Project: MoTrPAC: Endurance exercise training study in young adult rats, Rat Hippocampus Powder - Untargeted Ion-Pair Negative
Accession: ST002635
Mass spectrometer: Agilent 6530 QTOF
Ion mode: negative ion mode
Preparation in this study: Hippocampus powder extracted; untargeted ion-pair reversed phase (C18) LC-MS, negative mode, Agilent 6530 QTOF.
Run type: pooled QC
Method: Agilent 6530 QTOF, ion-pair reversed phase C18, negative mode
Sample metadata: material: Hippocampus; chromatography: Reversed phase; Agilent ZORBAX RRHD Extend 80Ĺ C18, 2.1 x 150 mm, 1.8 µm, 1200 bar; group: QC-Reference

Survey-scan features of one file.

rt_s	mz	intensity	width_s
773	119.035	1.3e3	11
773	685.026	1.3e3	5
773	501.029	1.2e3	28
773	517.003	1.1e3	5
774	554.008	1.8e3	9
774	689.034	1.6e3	12
774	455.014	1.1e3	27
774	503.013	1.1e3	18
775	713.038	1.4e3	6
775	781.046	1.2e3	11
776	733.037	1.6e3	12
776	815.046	1.4e3	11
776	799.030	1.2e3	16
776	835.030	1.2e3	16
777	723.042	1.7e3	7
777	692.037	1.3e3	13
777	674.031	1.1e3	11
777	578.036	1.1e3	14
778	669.036	2.0e3	13
778	565.028	1.5e3	16
778	161.914	1.4e3	20
778	781.030	1.3e3	8
778	640.042	1.2e3	17
778	533.028	1.2e3	15
779	597.036	1.9e3	15
779	569.034	1.7e3	6
779	583.032	1.7e3	23
779	392.976	1.3e3	15
779	559.028	1.3e3	5
779	499.015	1.2e3	11
780	595.030	2.2e3	22
780	613.028	2.2e3	26
780	597.024	1.9e3	10
780	637.030	1.8e3	13
780	611.032	1.8e3	15
780	679.038	1.8e3	22
780	663.026	1.7e3	21
780	743.041	1.6e3	18
780	545.021	1.5e3	6
780	868.070	1.4e3	11
